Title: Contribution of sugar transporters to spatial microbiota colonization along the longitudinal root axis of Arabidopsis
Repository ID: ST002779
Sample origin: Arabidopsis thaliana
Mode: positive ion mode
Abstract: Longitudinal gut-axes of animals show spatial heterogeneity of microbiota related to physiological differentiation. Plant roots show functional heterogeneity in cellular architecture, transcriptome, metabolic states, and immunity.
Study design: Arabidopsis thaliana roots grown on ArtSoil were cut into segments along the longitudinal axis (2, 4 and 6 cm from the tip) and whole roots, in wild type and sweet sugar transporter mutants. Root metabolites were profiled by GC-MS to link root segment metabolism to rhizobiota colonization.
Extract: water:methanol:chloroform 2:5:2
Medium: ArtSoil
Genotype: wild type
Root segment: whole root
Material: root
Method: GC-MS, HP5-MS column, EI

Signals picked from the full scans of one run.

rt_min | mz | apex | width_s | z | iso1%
22.05 | 205.054 | 8.4e3 | 2 | - | -
22.05 | 327.971 | 7.5e3 | 3 | - | -
22.06 | 135.063 | 7.1e3 | 57 | - | -
22.07 | 254.019 | 5.1e3 | 39 | - | -
22.07 | 129.072 | 1.8e4 | 2 | - | -
22.07 | 319.160 | 1.5e4 | 2 | 1 | 30
22.07 | 133.015 | 1.1e4 | 7 | - | -
22.07 | 117.036 | 1.1e4 | 2 | 1 | 12
22.07 | 103.057 | 1.0e4 | 2 | - | -
22.07 | 189.071 | 8.7e3 | 2 | - | -
22.07 | 133.048 | 7.6e3 | 6 | - | -
22.07 | 157.069 | 7.3e3 | 2 | - | -
22.07 | 229.109 | 6.7e3 | 2 | - | -
22.07 | 332.162 | 5.4e3 | 2 | - | -
22.07 | 143.054 | 4.3e3 | 2 | 1 | 16
22.07 | 203.091 | 3.7e3 | 2 | - | -
22.07 | 271.120 | 3.3e4 | 2 | 1 | 25
22.07 | 243.125 | 2.9e4 | 2 | 1 | 23
22.07 | 191.092 | 1.9e4 | 2 | 1 | 22
22.07 | 204.101 | 1.5e4 | 3 | - | -
22.07 | 129.038 | 1.3e4 | 2 | - | -
22.07 | 331.159 | 1.3e4 | 2 | - | -
22.07 | 205.103 | 8.6e3 | 2 | - | -
22.07 | 155.085 | 5.6e3 | 2 | - | -
22.07 | 245.114 | 5.5e3 | 2 | 1 | 23
22.07 | 231.094 | 5.1e3 | 2 | - | -
22.07 | 305.143 | 4.5e3 | 2 | - | -
22.07 | 450.214 | 4.0e3 | 2 | - | -
22.08 | 131.041 | 6.9e3 | 1 | - | -
22.09 | 131.037 | 5.3e3 | 6 | - | -
22.12 | 405.084 | 5.5e3 | 32 | - | -
22.14 | 217.098 | 1.1e4 | 4 | - | -
22.14 | 327.026 | 9.0e3 | 4 | - | -
22.14 | 331.066 | 4.8e3 | 63 | - | -
22.14 | 192.998 | 3.8e3 | 5 | - | -
22.16 | 253.018 | 1.7e4 | 67 | - | -
22.20 | 191.006 | 8.9e3 | 1 | - | -
22.20 | 327.033 | 8.4e3 | 2 | - | -
22.20 | 129.074 | 7.4e3 | 2 | - | -
22.22 | 267.010 | 5.9e3 | 10 | - | -
22.22 | 356.073 | 3.5e3 | 27 | - | -
22.24 | 327.029 | 8.6e3 | 13 | - | -
22.31 | 219.088 | 4.0e3 | 5 | - | -
22.32 | 544.435 | 4.7e3 | 5 | 1 | 43
22.37 | 343.037 | 3.5e3 | 7 | - | -
22.44 | 327.028 | 8.9e3 | 13 | - | -
22.44 | 343.034 | 3.6e3 | 7 | - | -
22.45 | 221.085 | 1.5e4 | 2 | 1 | 24
22.45 | 295.104 | 7.9e3 | 2 | 1 | 29
22.45 | 369.124 | 6.0e3 | 2 | 1 | 40
22.46 | 248.990 | 4.6e3 | 17 | - | -
22.51 | 227.101 | 7.0e3 | 2 | - | -
22.52 | 361.170 | 1.5e4 | 2 | 1 | 33
22.52 | 228.108 | 1.4e4 | 2 | - | -
22.52 | 129.063 | 1.1e4 | 2 | - | -
22.52 | 202.105 | 8.7e3 | 2 | - | -
22.52 | 213.085 | 5.6e3 | 2 | 1 | 19
22.52 | 169.069 | 4.6e3 | 2 | - | -
22.52 | 191.091 | 4.5e3 | 2 | - | -
22.52 | 229.110 | 4.0e3 | 2 | - | -
22.52 | 243.121 | 3.8e3 | 2 | - | -
22.52 | 218.107 | 3.8e3 | 3 | - | -
22.52 | 271.117 | 3.6e3 | 2 | - | -
22.52 | 117.037 | 3.4e3 | 3 | - | -
22.52 | 217.101 | 1.4e4 | 2 | - | -
22.52 | 204.100 | 7.0e3 | 3 | - | -
22.55 | 133.060 | 5.3e3 | 2 | - | -
22.55 | 119.086 | 4.2e3 | 2 | - | -
22.55 | 324.994 | 3.9e3 | 2 | - | -
22.57 | 133.016 | 6.7e3 | 4 | - | -
22.59 | 192.997 | 4.3e3 | 30 | - | -
22.63 | 217.097 | 1.2e4 | 3 | - | -
22.63 | 361.170 | 1.1e4 | 3 | 1 | 30
22.63 | 149.053 | 6.8e3 | 1 | - | -
22.63 | 191.090 | 3.9e3 | 6 | - | -
22.63 | 169.069 | 3.6e3 | 3 | - | -
22.63 | 156.068 | 4.8e3 | 2 | - | -
22.63 | 129.063 | 4.1e3 | 2 | - | -
22.63 | 218.103 | 3.4e3 | 2 | - | -
22.63 | 130.066 | 6.4e3 | 2 | - | -
22.63 | 155.062 | 6.0e3 | 2 | - | -
22.64 | 328.031 | 3.5e3 | 8 | - | -
22.68 | 133.017 | 6.9e3 | 10 | - | -
22.72 | 191.002 | 9.3e3 | 31 | - | -
22.75 | 578.132 | 4.9e3 | 3 | - | -
22.75 | 193.000 | 4.3e3 | 6 | - | -
22.75 | 369.124 | 2.6e4 | 3 | 1 | 39
22.75 | 326.972 | 1.9e4 | 3 | 1 | 30
22.75 | 149.056 | 1.5e4 | 4 | - | -
22.75 | 265.027 | 1.2e4 | 3 | - | -
22.75 | 225.046 | 5.7e3 | 6 | 1 | 24
22.75 | 133.046 | 4.9e3 | 3 | - | -
22.75 | 534.977 | 4.7e3 | 3 | 1 | 54
22.75 | 353.091 | 4.0e3 | 3 | - | -
22.75 | 328.029 | 3.8e3 | 2 | - | -
22.75 | 267.004 | 2.6e4 | 3 | 1 | 26
22.75 | 415.041 | 2.3e4 | 3 | 1 | 41
22.75 | 400.991 | 2.0e4 | 3 | 1 | 37
22.75 | 327.028 | 1.2e4 | 2 | 1 | 31
22.75 | 279.074 | 8.9e3 | 3 | - | -
